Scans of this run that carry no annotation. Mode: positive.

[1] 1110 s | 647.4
strong (>30%): 647.4
medium (5-30%): 123.3 146.1 159.0 189.0 199.7 243.7 379.9 450.4 538.9 598.6 617.4 644.3 645.6 647.1
weak (<5%): 218.1 218.1 242.9 306.9 309.1 360.3 362.9 375.3 467.3 496.3 613.4 643.5 644.4

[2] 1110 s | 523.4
strong (>30%): 523.4
medium (5-30%): 71.9 93.3 109.1 128.1 167.1 173.1 177.2 180.5 187.9 189.5 206.2 226.2 306.9 407.5 418.0 427.3 444.8 455.3 457.3 467.4 477.3 478.2 487.8 520.3 521.3 521.4 521.4

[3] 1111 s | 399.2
strong (>30%): 399.2
medium (5-30%): 111.1 111.9 123.1 125.1 130.0 140.0 160.9 202.2 224.0 266.0 301.1 321.3 338.3 339.3 359.8 383.3 397.3 399.3
weak (<5%): 63.5 81.3 243.1 251.2 294.3 307.0 311.4 360.3 397.2

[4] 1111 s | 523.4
strong (>30%): 523.4
medium (5-30%): 72.9 100.9 189.1 189.1 211.5 213.3 247.2 261.1 385.1 406.3 419.7 464.3 514.0 517.9 519.8 520.5 523.1 523.3 523.6
weak (<5%): 167.2 173.1 216.9 263.1 320.9 380.3 415.0 481.4

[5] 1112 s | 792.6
strong (>30%): 455.3 456.3
medium (5-30%): 315.1 457.3 519.3 792.7
weak (<5%): 83.3 123.1 133.1 149.1 226.9 244.2 293.2 317.2 320.9 360.3 377.3 411.6 422.0 423.9 452.5 453.3 455.4 457.3 461.4 522.3 773.7 792.5

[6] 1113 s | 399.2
strong (>30%): 338.3 399.2
medium (5-30%): 100.1 111.1 128.9 156.1 168.4 175.0 185.2 212.2 215.4 234.2 252.8 266.0 275.1 278.6 290.1 301.2 321.3 325.2 328.3 328.8 329.2 337.4 339.3 381.3 397.3 397.3

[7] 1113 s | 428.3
strong (>30%): 360.3
medium (5-30%): 105.5 114.4 126.7 138.2 146.3 159.0 163.1 164.1 175.1 192.2 196.5 206.1 207.0 227.0 231.2 239.6 250.9 289.3 311.3 356.3 357.1 361.3 409.4 426.5 428.3 428.3 428.4

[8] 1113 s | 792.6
strong (>30%): 455.3 456.3
medium (5-30%): 266.0 335.3 360.3 455.3 456.8 519.3 789.6 792.6 792.7
weak (<5%): 186.1 227.0 243.1 249.9 264.4 266.9 275.1 293.1 343.2 387.0 455.1 459.4 518.6 520.9 570.4 749.0 790.9

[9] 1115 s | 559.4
strong (>30%): 559.4
medium (5-30%): 183.0 193.5 205.4 216.9 223.1 226.9 232.1 238.6 238.7 262.0 336.9 380.8 393.7 425.2 452.4 499.4 515.8 527.8 539.0 545.0 545.5 548.4 556.9 557.4 557.5 559.1 559.5

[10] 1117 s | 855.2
strong (>30%): 227.0 855.2
medium (5-30%): 93.7 134.7 146.1 198.0 228.0 274.7 301.2 308.9 339.1 362.9 426.8 427.3 430.9 441.3 521.4 523.4 524.4 535.4 553.3 582.8 760.7 773.5 851.8 853.5 853.6 853.7

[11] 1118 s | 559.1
strong (>30%): 559.1 559.4
weak (<5%): 120.6 159.0 176.0 205.6 225.0 226.9 282.3 362.9 372.1 392.4 412.9 421.1 423.9 430.0 438.4 462.5 489.3 505.2 524.3 525.3 525.5 538.3 549.7 553.2 557.3 559.0

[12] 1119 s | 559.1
strong (>30%): 559.1
medium (5-30%): 559.4
weak (<5%): 110.5 116.8 123.1 144.1 225.1 243.6 247.5 286.0 308.7 375.1 377.9 402.0 420.2 430.8 451.2 457.8 461.3 477.7 483.2 489.3 494.4 529.3 554.8 558.8 559.0 559.2

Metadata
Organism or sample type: Peltigera hymenina (lichen)
Instrument: maXis
Material: lichen surface scrape
Extract: 50:50 acetonitrile/water
Method: UHPLC C18, Maxis Q-TOF, positive ESI
Title: Peltigera sp Lichen Average Surface Scrape
Repository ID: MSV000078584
